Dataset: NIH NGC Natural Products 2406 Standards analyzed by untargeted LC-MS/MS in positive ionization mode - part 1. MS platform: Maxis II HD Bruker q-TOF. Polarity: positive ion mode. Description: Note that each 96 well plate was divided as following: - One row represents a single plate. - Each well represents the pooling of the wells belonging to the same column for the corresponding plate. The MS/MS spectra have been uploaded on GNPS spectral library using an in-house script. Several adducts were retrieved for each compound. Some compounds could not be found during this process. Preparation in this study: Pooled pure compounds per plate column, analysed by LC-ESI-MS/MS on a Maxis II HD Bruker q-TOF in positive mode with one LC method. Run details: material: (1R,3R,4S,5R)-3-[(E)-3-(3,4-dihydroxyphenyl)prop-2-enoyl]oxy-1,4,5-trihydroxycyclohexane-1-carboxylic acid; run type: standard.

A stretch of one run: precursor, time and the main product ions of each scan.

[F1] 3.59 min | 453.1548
105.034 99
137.030 107
159.039 171
172.082 125
213.054 173
311.057 334
321.090 137
335.091 149
347.084 352
349.076 98
351.091 192
352.073 161
361.068 128
365.099 999
366.099 328
377.100 940
378.105 267
393.135 99
395.115 140
417.126 220
419.146 825
420.152 304

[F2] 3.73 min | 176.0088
86.003 209
86.994 83
95.010 999
95.999 144
97.000 40
104.015 401
107.004 24
108.011 44
116.005 135
116.143 22
117.006 23
124.045 26
125.012 33
146.008 28

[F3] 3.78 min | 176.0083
73.989 39
77.002 110
77.988 49
79.020 67
86.003 411
86.993 163
90.123 41
95.010 999
96.002 88
97.005 41
97.991 37
104.014 542
105.009 48
105.045 49
106.009 51
116.004 240
125.012 104
137.005 43
146.010 43

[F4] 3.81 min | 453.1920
91.013 62
213.062 114
282.038 54
282.061 54
283.064 67
295.061 186
307.104 72
321.073 61
323.096 76
325.071 999
326.070 68
331.093 169
337.106 140
341.061 160
348.980 60
349.105 429
350.110 82
397.131 274
398.135 133
421.167 261
422.177 60
453.193 54

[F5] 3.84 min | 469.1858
137.023 288
153.053 160
167.035 282
213.053 73
227.072 51
231.065 342
245.081 66
249.074 64
307.096 70
325.108 158
335.092 129
353.103 330
354.107 54
367.119 202
381.096 278
409.167 69
413.124 227
414.130 52
423.182 129
437.163 999
438.166 144
451.178 146

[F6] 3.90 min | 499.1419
187.071 44
201.021 73
213.052 127
317.082 23
346.079 33
347.086 48
349.067 156
350.079 29
365.105 76
425.068 35
443.078 999
444.081 184
499.135 80

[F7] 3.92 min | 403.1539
133.057 87
189.053 59
221.094 90
239.063 84
241.123 49
248.079 56
249.075 61
285.847 105
303.104 83
345.088 142
346.050 57
355.101 163
374.108 83
385.075 105
387.141 92
403.152 999

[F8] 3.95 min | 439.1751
137.022 999
144.093 34
187.058 29
199.088 27
251.071 65
281.090 27
285.098 27
308.065 33
321.076 39
332.070 48
335.081 32
337.059 26
338.094 25
349.071 88
351.082 110
364.095 34
379.156 55
383.116 59
390.130 24
407.092 67
407.149 736
408.150 96

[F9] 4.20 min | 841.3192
213.054 72
311.057 25
347.091 77
365.103 999
366.106 218
421.165 508
422.171 96

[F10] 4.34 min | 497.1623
135.080 20
159.040 27
180.991 23
187.076 42
196.018 61
197.026 21
199.048 32
213.055 128
215.034 43
223.001 25
224.981 20
230.058 63
231.062 24
363.088 21
379.086 44
395.071 21
423.089 32
426.069 25
441.100 999
442.101 236
497.165 134

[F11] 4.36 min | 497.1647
159.042 44
163.035 51
174.068 32
180.996 35
196.018 77
202.061 61
213.055 82
230.059 52
231.062 35
248.066 29
363.087 27
379.081 67
390.059 20
394.046 25
408.074 29
423.097 32
426.083 37
441.033 22
441.100 999
442.102 220
497.161 156

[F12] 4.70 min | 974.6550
83.047 531
95.085 56
97.067 63
111.048 90
121.098 32
123.111 40
135.117 44
149.131 215
165.074 29
171.060 49
179.107 46
205.194 369
207.102 55
208.099 40
211.096 490
225.114 55
243.122 121
253.110 48
271.117 999
272.128 66
289.126 157
655.316 25

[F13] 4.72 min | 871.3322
153.054 249
231.065 767
232.067 125
233.081 110
249.075 179
285.110 265
287.127 283
365.102 370
377.101 263
379.117 136
407.108 142
409.127 116
457.127 148
463.173 391
464.179 95
755.247 176
783.242 351
784.246 128
815.270 999
816.270 363
839.311 138
871.334 638

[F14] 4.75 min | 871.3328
153.053 320
231.066 961
232.068 175
233.081 123
249.075 232
285.115 430
287.128 243
365.104 416
377.100 275
379.113 155
407.115 214
409.128 150
457.129 122
463.173 392
525.184 140
755.248 203
783.245 494
784.243 143
815.270 999
816.275 425
839.306 219
871.336 602

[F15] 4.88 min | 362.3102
74.060 99
79.007 60
79.022 73
89.072 69
116.108 71
137.106 85
152.953 63
153.956 49
170.966 98
224.892 131
228.892 42
255.064 48
268.078 66
270.886 42
280.869 96
284.295 999
284.742 51
298.852 49
298.883 110
316.903 71

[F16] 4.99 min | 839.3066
205.049 48
219.066 44
233.081 110
365.100 106
431.165 91
485.131 85
497.118 38
499.137 37
537.161 47
549.165 38
715.186 341
716.203 61
727.181 166
728.196 77
765.233 38
766.245 41
771.264 94
772.250 55
783.245 999
784.250 539
785.261 65
839.313 646

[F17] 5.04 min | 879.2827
116.053 198
117.057 21
128.139 41
172.114 450
173.116 32
286.034 38
288.030 26
471.105 999
472.107 164
473.101 253

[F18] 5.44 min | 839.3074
213.052 64
231.064 57
249.072 26
335.091 39
336.098 35
347.087 52
353.093 29
363.083 47
364.094 37
365.100 999
366.103 185
367.111 32
421.163 178
422.169 33
497.123 99
498.131 23
715.180 42
727.173 33
783.245 198
784.241 74
839.307 72

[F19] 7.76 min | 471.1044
115.955 47
116.051 765
117.051 190
128.143 121
172.113 999
204.089 46
286.022 139
287.035 41
319.224 37

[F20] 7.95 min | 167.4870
92.995 136
96.026 103
99.967 95
100.000 778
100.987 252
101.998 999
102.968 156
104.023 117
107.928 83
108.018 911
109.003 324
109.996 95
111.004 132
118.997 217
121.980 105
129.172 109
138.020 145
138.989 122
153.956 139
155.953 159
158.930 181
159.968 140

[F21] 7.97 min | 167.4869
84.977 119
92.991 95
99.013 136
100.001 999
101.998 949
102.997 234
103.972 73
109.007 465
110.010 189
111.002 539
112.011 58
119.000 93
120.981 215
124.989 76
134.954 83
138.016 294
138.991 278
140.999 175
155.022 155
156.959 125
158.919 64
165.948 58

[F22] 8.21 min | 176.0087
76.997 115
79.022 37
86.003 270
94.986 46
95.009 999
95.997 339
99.001 46
99.958 25
104.014 746
106.022 26
109.028 53
109.986 45
116.005 366
117.000 36
118.011 25
118.993 59
120.000 47
125.010 177
146.005 90
157.992 50

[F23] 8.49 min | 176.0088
86.003 280
86.993 195
87.996 51
95.009 999
95.074 21
95.091 21
95.996 111
97.005 53
99.971 49
104.015 368
105.010 43
116.002 90
117.008 59
120.964 42
125.013 170
138.002 61
146.010 199
172.975 31
